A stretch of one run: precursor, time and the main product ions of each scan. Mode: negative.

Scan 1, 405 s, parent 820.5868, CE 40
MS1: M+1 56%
m/z,I(rel) [%]
70.0115,7
78.9582,23
100.0813,9
273.8662,9
283.2670,10
303.2328,100
305.2509,9
318.1428,9
337.3112,52
357.2842,8
573.7068,9
699.8751,9
742.7274,8
820.5912,25

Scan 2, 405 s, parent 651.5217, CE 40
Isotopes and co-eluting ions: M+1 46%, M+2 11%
m/z,I(rel) [%]
59.0125,100
61.4162,2
66.6352,2
126.4586,2
301.8026,8
554.6779,2

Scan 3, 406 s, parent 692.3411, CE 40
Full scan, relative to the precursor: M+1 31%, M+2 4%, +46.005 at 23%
m/z,I(rel) [%]
76.9263,2
301.7986,2
367.3580,100
688.3344,2
692.3401,45

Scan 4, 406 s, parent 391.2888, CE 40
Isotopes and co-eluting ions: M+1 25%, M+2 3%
m/z,I(rel) [%]
59.0125,100
115.0998,3
137.9545,2
138.1829,2
237.9538,3
301.7847,5

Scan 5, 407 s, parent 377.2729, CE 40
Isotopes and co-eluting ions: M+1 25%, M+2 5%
m/z,I(rel) [%]
56.9075,45
183.0865,49
234.2825,50
301.7918,100
316.3602,42
362.3456,49

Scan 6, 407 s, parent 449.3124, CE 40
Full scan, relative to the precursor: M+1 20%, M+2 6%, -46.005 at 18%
m/z,I(rel) [%]
66.6475,20
69.5599,19
85.8181,21
103.1174,20
119.7430,19
200.7359,25
301.8037,100

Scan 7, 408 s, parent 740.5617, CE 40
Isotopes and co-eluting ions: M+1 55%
m/z,I(rel) [%]
78.9584,30
156.9720,10
279.2365,13
281.2501,49
295.2648,33
301.7934,23
307.2652,40
321.2793,100
740.5638,65

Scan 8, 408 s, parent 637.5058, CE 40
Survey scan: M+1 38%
m/z,I(rel) [%]
136.9394,37
301.7762,100
304.2926,33
505.3221,82

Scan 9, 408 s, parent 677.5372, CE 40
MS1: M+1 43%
m/z,I(rel) [%]
59.0125,100
67.4223,8
69.7057,7
95.4032,10
184.7594,7
185.5225,8
237.5869,7
281.1854,9
291.8777,8
358.6296,8

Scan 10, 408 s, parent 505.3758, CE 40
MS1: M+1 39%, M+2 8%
m/z,I(rel) [%]
59.0125,100
269.7768,2
301.7914,12
304.8517,2
445.3529,7

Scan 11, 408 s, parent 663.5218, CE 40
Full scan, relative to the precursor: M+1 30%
m/z,I(rel) [%]
95.8514,28
124.7828,29
132.7816,34
179.2900,31
279.7418,33
301.8088,100
326.4159,30

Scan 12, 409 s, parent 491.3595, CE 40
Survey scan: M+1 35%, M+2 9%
m/z,I(rel) [%]
63.9726,16
147.9889,18
278.8591,17
301.7864,100
364.9875,19

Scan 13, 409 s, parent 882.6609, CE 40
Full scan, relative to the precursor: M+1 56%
m/z,I(rel) [%]
71.0749,16
78.9581,57
85.9661,18
146.8982,20
301.8049,71
317.9526,22
331.2624,48
359.2959,34
808.6262,100

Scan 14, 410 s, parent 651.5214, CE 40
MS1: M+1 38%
m/z,I(rel) [%]
59.0125,100
143.9467,7
281.8748,9
301.8071,30
324.9006,8
396.1142,10

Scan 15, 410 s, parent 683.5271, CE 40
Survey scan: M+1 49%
m/z,I(rel) [%]
59.0125,100
124.0320,7
243.0601,9
301.7763,30
346.8139,8
537.6718,8
552.9761,7

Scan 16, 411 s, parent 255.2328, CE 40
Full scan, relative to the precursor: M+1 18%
m/z,I(rel) [%]
125.0388,1
255.2327,100

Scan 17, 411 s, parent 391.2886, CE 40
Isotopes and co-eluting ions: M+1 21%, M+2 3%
m/z,I(rel) [%]
59.0125,100
98.1273,2
99.0988,2
120.0601,2
162.0149,2
180.1295,2
301.7870,4
316.1302,2

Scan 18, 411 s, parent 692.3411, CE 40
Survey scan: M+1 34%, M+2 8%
m/z,I(rel) [%]
54.2932,6
54.5496,6
74.2011,7
367.3582,100
368.3613,25
369.3647,50

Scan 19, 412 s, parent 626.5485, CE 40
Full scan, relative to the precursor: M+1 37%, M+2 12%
m/z,I(rel) [%]
59.0127,5
61.9870,100
301.7989,3
364.8608,2
572.2250,2
611.5338,2

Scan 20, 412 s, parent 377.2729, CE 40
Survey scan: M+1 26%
m/z,I(rel) [%]
68.0088,74
142.9176,74
168.9906,69
192.1404,73
301.7858,100
321.8724,79

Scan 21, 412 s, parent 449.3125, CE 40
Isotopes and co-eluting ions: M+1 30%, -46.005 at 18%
m/z,I(rel) [%]
60.8457,52
68.4145,53
68.7150,54
75.0851,62
81.6249,75
121.3041,65
141.3696,59
178.5141,60
301.7771,100

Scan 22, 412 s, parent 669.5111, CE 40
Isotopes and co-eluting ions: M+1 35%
m/z,I(rel) [%]
79.1064,62
216.0121,78
284.7213,76
301.8028,100
396.4231,70
524.7666,79

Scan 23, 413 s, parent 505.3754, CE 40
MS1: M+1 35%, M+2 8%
m/z,I(rel) [%]
59.0125,100
236.8751,3
238.2919,2
250.0969,2
301.7798,7
396.0080,3
429.8020,2
445.3546,9

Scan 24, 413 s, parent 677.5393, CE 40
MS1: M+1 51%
m/z,I(rel) [%]
59.0125,100
68.9944,91
112.9844,91
215.1983,10
276.8911,9
301.7863,36
641.8446,9

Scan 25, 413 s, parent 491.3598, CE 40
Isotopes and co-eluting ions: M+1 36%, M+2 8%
m/z,I(rel) [%]
54.6827,25
66.4958,27
82.2992,26
183.7305,27
221.4455,31
301.7679,67
301.8097,100
331.2655,37

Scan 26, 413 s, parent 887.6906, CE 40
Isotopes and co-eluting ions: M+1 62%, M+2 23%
m/z,I(rel) [%]
78.9577,100
168.0421,21
181.1491,3
301.8048,5
584.0514,4
813.6499,47
857.4484,4

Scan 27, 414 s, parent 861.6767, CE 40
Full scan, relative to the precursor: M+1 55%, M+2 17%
m/z,I(rel) [%]
78.9578,100
168.0421,22
281.2494,7
295.2649,6
301.7842,21
787.6335,46

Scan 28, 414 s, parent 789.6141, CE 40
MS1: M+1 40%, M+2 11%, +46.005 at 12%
m/z,I(rel) [%]
78.9580,83
97.0204,22
152.9946,28
225.9269,22
255.2342,100
283.2621,29
284.2670,40
301.7949,55
352.8308,26
732.5944,79

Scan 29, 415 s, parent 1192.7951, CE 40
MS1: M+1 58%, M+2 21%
m/z,I(rel) [%]
101.0234,14
113.0233,11
143.0340,12
161.0446,11
179.0554,11
300.8434,11
301.7939,40
395.7201,9
621.5701,9
808.6615,18
864.1607,12
970.7261,13
996.6517,10
1132.7712,100

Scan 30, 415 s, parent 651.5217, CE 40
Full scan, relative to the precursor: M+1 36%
m/z,I(rel) [%]
54.9132,10
59.0126,100
60.0527,9
301.8031,12
425.7485,12

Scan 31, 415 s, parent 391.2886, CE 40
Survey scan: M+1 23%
m/z,I(rel) [%]
59.0125,100
97.9978,2
301.7866,4
331.2672,2

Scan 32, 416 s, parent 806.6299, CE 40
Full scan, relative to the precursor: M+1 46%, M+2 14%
m/z,I(rel) [%]
59.0125,24
78.9577,11
113.1274,2
152.8219,2
255.2326,100
301.7795,8
301.8163,3
494.3651,4
570.7301,3
592.7764,3
732.5910,46

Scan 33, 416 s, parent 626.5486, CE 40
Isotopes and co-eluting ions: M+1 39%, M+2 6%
m/z,I(rel) [%]
59.0129,4
61.9871,100
301.7976,1
341.0679,1
404.4760,1
566.5543,3

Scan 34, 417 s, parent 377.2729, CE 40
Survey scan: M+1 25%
m/z,I(rel) [%]
52.0269,75
55.9739,100
82.9401,80
94.9761,74
135.8657,86
179.9751,89
202.0145,80
301.8026,92

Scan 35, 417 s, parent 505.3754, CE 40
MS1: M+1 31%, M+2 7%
m/z,I(rel) [%]
59.0125,100
301.8042,5
445.3551,8
456.4015,3

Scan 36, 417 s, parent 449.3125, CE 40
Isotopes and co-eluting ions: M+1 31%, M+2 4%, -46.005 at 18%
m/z,I(rel) [%]
69.8872,29
113.0730,28
291.9927,33
301.8070,100

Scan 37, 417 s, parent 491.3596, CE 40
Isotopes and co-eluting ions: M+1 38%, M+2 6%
m/z,I(rel) [%]
50.2055,36
51.7607,38
56.1600,45
57.5978,43
72.8104,33
75.3926,32
98.4156,36
99.5587,36
108.4643,37
129.8783,33
131.5576,33
218.9687,37
287.6725,39
301.8002,100

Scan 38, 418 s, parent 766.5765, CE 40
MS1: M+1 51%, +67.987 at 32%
m/z,I(rel) [%]
60.0424,15
78.9579,37
101.0617,15
138.8478,17
168.8520,15
301.7837,24
305.2476,16
321.2798,29
333.2797,100
347.2968,52
766.5796,70

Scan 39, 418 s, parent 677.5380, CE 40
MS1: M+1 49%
m/z,I(rel) [%]
59.0126,100
68.9947,38
77.0749,7
112.9845,47
161.9091,7
301.7780,34
409.7331,11

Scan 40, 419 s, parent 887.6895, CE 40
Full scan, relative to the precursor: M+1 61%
m/z,I(rel) [%]
78.9578,100
168.0421,22
301.8022,8
629.9483,3
813.6519,50

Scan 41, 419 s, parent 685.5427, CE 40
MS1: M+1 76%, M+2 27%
m/z,I(rel) [%]
54.4632,9
59.0126,100
60.7174,9
70.4171,10
73.4304,10
84.3930,10
118.9121,9
132.7975,9
301.7999,13

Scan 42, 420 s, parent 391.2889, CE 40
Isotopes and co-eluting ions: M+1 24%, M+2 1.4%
m/z,I(rel) [%]
59.0125,100
201.1992,2
301.7794,3
331.2672,2

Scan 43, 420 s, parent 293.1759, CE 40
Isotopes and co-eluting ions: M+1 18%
m/z,I(rel) [%]
71.0129,8
96.9593,6
136.0883,22
177.0913,5
192.1151,25
193.1591,48
205.1232,5
220.1466,45
221.1544,100
236.1049,80
249.1865,15
293.1764,43

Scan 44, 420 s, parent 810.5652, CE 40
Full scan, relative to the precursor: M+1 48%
m/z,I(rel) [%]
59.0125,51
71.0128,9
78.9579,16
138.8336,7
199.2090,8
281.2484,100
301.7897,13
309.2805,31
728.5643,45

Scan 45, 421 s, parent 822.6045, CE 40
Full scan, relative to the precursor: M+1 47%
m/z,I(rel) [%]
61.9872,71
78.9579,24
150.9333,21
281.2493,73
301.7974,100
361.3113,53
741.7614,25

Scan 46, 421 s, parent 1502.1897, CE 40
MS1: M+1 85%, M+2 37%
m/z,I(rel) [%]
140.0106,3
190.2506,3
196.0388,4
281.2485,99
301.7580,3
301.7974,6
309.2804,26
327.4629,3
365.2550,3
464.3155,5
577.2246,3
666.0858,3
728.5617,100

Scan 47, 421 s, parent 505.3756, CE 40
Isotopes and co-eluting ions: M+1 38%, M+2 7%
m/z,I(rel) [%]
59.0125,100
191.0567,2
194.9939,2
301.7833,9
415.2771,2
445.3534,8

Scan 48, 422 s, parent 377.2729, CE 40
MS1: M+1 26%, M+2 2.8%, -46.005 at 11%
m/z,I(rel) [%]
66.9875,38
69.9309,39
73.0200,36
79.9515,37
133.9676,37
207.0231,37
209.2597,40
276.0420,36
282.6878,36
301.7793,100
312.7306,43
356.0823,37
367.2676,39
373.4370,45

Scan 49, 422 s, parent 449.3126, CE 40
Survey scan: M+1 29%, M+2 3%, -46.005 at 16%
m/z,I(rel) [%]
52.9922,82
66.0340,74
301.7783,100
386.0015,90

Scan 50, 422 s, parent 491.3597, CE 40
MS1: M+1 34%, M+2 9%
m/z,I(rel) [%]
99.9047,25
120.1082,25
135.8331,25
301.7788,100
350.0535,27

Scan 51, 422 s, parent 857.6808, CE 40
m/z,I(rel) [%]
61.9870,17
78.9578,100
168.0423,28
215.7735,2
301.7918,6
307.2683,2
308.2693,2
425.3050,2
783.6262,6
797.6561,40

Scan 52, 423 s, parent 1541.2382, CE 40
m/z,I(rel) [%]
140.0105,4
163.0157,2
196.0373,4
267.2695,3
281.2486,100
282.2520,25
301.7924,6
309.2782,12
310.2836,3
446.3044,3
464.3151,5
465.3172,2
728.5614,69
729.5647,62

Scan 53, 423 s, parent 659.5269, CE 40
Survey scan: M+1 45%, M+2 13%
m/z,I(rel) [%]
59.0125,100
67.0140,7
78.0034,6
301.7922,13

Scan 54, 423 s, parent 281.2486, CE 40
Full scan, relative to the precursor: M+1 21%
m/z,I(rel) [%]
122.9887,1
281.2484,100

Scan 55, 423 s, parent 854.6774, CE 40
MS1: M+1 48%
m/z,I(rel) [%]
78.9579,100
168.0425,29
168.8941,7
292.1688,7
301.7762,17
358.9119,7
797.6554,50

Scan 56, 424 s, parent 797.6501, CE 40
m/z,I(rel) [%]
77.0036,1
78.9578,100
140.0102,2
168.0420,20
239.8985,1
279.2339,1
283.2647,12
284.2676,6
301.7902,2
333.2798,20
334.2833,18
348.7551,1
442.7321,1
797.6602,29

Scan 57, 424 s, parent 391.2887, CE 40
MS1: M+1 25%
m/z,I(rel) [%]
56.9596,2
59.0125,100
301.7898,5
347.2445,2
353.7793,2
363.7406,2

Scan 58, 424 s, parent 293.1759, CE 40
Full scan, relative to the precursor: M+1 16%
m/z,I(rel) [%]
71.0127,6
96.9592,4
105.0124,2
136.0883,21
177.0912,5
183.0459,2
192.1151,22
193.1589,43
205.1228,4
220.1462,49
221.1542,100
236.1051,74
249.1852,16
293.1763,41

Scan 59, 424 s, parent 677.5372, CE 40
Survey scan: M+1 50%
m/z,I(rel) [%]
53.9165,5
59.0125,100
63.0521,5
181.2227,5
301.7778,22
301.8195,11
379.6742,6
490.0316,6

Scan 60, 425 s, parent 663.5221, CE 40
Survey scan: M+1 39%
m/z,I(rel) [%]
76.3164,21
83.2212,23
91.5179,22
150.5656,20
156.0133,25
185.5599,23
264.5074,24
301.7775,100
301.8183,42

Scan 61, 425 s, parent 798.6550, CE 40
m/z,I(rel) [%]
78.9579,100
168.0425,17
244.3027,2
278.7004,2
284.2653,4
301.7958,3
333.2820,5
334.2839,7
335.2865,3
354.1222,2
696.0277,2
711.1726,2
798.6592,32

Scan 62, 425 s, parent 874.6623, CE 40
m/z,I(rel) [%]
61.9871,56
78.9578,100
80.9623,9
132.8977,3
168.0428,16
227.2021,4
255.2321,5
301.7816,17
309.2798,4
337.3129,4
797.6418,4
798.6668,4
799.6572,7
800.6581,41

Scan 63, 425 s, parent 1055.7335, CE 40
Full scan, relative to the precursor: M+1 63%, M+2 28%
m/z,I(rel) [%]
253.2172,41
279.2341,46
281.2494,100
301.7915,27
327.2332,69
1055.7244,89

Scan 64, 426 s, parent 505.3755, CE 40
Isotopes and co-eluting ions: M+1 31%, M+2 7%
m/z,I(rel) [%]
59.0126,100
108.0007,2
233.8494,3
301.7981,10
316.0031,3
340.1400,3
445.3532,5

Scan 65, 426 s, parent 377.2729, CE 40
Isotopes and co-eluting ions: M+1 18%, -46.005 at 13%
m/z,I(rel) [%]
73.9163,31
84.9863,30
251.2534,32
293.0885,34
301.7674,71
301.8091,100

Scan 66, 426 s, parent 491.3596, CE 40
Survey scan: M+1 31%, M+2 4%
m/z,I(rel) [%]
53.9138,46
190.9294,50
301.7737,100
301.8136,96
334.0113,48
389.4214,48
401.4726,44

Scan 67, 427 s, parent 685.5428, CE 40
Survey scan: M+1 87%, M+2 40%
m/z,I(rel) [%]
59.0125,100
108.9267,9
140.0052,9
301.7848,12
455.1839,10

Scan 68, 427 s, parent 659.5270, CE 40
m/z,I(rel) [%]
59.0125,100
301.7957,53
596.2089,9
604.9179,11

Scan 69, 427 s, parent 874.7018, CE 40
m/z,I(rel) [%]
61.9871,62
78.9578,100
80.9622,8
168.0425,16
227.2019,7
255.2332,20
283.2646,10
301.7997,8
309.2795,28
337.3115,11
365.3414,5
797.6528,4
799.6539,5
800.6482,48

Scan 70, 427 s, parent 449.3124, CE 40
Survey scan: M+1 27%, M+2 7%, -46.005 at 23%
m/z,I(rel) [%]
92.9949,67
150.9618,59
160.0520,53
301.7951,100
438.0871,60

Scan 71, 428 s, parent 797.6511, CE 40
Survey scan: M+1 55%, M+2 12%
m/z,I(rel) [%]
78.9578,100
87.0175,1
92.0338,1
168.0424,21
301.7725,3
301.8143,2
333.2824,2
496.9270,1
797.6556,36

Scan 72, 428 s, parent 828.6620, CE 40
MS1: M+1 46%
m/z,I(rel) [%]
78.9579,100
168.0422,22
189.9283,8
301.8067,11
771.6408,72

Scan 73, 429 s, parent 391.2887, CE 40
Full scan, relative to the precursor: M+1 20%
m/z,I(rel) [%]
55.0162,2
59.0125,100
98.1248,2
200.1461,2
294.2435,2
301.7881,4
331.2682,2

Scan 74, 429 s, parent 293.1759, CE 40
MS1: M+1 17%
m/z,I(rel) [%]
71.0126,8
96.9590,5
100.0919,2
136.0880,20
177.0909,5
192.1152,20
193.1592,45
205.1228,6
220.1463,50
221.1543,100
236.0781,3
236.1052,80
249.1855,16
293.1758,35

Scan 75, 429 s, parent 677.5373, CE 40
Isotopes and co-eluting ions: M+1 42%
m/z,I(rel) [%]
59.0126,100
68.9943,9
125.9565,6
265.3100,6
270.1666,6
301.7672,13
301.8094,19
372.2270,7
530.4964,8
559.1277,7

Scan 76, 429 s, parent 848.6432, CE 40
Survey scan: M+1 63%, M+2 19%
m/z,I(rel) [%]
59.0127,25
61.9870,65
78.9579,100
103.8891,8
168.0427,23
255.2327,40
281.2497,13
283.2651,48
301.7658,15
301.8031,15
311.2968,20
423.4629,9
648.8287,10
774.6232,43

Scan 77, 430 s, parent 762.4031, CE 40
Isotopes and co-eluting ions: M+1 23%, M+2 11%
m/z,I(rel) [%]
93.0834,55
301.7729,100
374.2313,52
575.1804,73

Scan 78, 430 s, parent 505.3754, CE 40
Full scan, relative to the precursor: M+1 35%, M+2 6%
m/z,I(rel) [%]
59.0125,100
87.8836,2
89.0188,2
203.9939,3
301.7976,10
345.0790,3
445.3512,7
451.2779,2

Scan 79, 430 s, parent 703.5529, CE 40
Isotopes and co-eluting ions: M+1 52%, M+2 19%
m/z,I(rel) [%]
59.0125,100
92.0892,3
93.8580,2
98.9431,2
255.2469,2
276.9754,3
301.7973,5
360.1792,2
396.3937,5
635.7440,3

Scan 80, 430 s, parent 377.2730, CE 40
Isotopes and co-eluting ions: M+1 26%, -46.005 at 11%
m/z,I(rel) [%]
54.7429,16
96.7407,16
108.4329,16
114.2515,20
239.1580,18
301.7861,100

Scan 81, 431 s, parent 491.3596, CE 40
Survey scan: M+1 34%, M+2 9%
m/z,I(rel) [%]
102.0315,20
226.8927,22
292.3613,26
301.7921,100
363.1475,24

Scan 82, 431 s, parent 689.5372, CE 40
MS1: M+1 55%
m/z,I(rel) [%]
80.1118,19
102.8822,21
207.2580,22
301.7808,100
402.3229,24
506.1911,22

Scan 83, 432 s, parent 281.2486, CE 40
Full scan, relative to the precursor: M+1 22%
m/z,I(rel) [%]
281.1546,1
281.2485,100
281.3215,1

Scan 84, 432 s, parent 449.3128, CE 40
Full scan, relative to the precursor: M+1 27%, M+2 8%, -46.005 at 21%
m/z,I(rel) [%]
127.9916,28
297.0367,25
301.7739,100
301.8160,46
344.2477,28

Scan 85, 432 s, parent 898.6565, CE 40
m/z,I(rel) [%]
72.9915,3
78.9579,100
83.0246,4
96.9686,4
115.0398,3
152.9950,13
168.0422,15
281.2494,7
393.3705,18
529.3651,9
572.2323,3
811.6241,12
824.6740,37

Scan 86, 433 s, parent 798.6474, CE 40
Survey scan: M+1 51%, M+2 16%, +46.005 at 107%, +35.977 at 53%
m/z,I(rel) [%]
59.0125,100
71.0126,53
78.9578,53
85.0284,11
89.0232,47
101.0231,30
113.0234,15
119.0338,24
168.0419,10
179.0553,12
301.7813,15
618.5841,36
636.5952,13
798.6509,64

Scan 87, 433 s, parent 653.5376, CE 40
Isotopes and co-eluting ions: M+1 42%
m/z,I(rel) [%]
58.9851,6
59.0126,100
95.8561,5
301.7905,9
329.8443,7
535.3093,6

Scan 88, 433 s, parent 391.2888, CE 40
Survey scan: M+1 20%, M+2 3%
m/z,I(rel) [%]
59.0125,100
68.6973,1
74.1181,1
83.2415,2
95.7668,1
155.6282,2
301.7915,4
331.2664,2

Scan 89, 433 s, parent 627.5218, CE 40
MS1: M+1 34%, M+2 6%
m/z,I(rel) [%]
59.0125,100
61.9869,31
126.1280,10
244.3010,9
301.7900,39
448.7032,11
485.3892,11

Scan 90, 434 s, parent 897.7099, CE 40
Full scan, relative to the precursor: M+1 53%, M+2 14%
m/z,I(rel) [%]
78.9578,100
118.1501,3
163.9151,3
168.0421,21
176.1173,3
301.7768,15
301.8179,6
385.9438,4
389.4336,4
823.6724,60
874.8765,3

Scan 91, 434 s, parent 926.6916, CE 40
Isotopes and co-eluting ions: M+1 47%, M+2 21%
m/z,I(rel) [%]
78.9580,23
127.0007,23
127.1561,10
253.2170,86
281.2473,61
301.7987,38
314.7600,9
363.3266,49
374.2447,11
391.3595,39
427.1804,9
563.5730,9
852.6506,100
879.7306,10

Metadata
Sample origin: Homo sapiens; Rickettsia parkeri
MS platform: Thermo Q Exactive HF hybrid Orbitrap
Preparation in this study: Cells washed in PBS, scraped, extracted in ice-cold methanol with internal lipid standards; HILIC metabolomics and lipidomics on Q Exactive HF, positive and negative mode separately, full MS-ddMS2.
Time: 4 days
Strain: A549
Material: A549 cells
Treatment: Rickettsia parkeri infection
Dataset: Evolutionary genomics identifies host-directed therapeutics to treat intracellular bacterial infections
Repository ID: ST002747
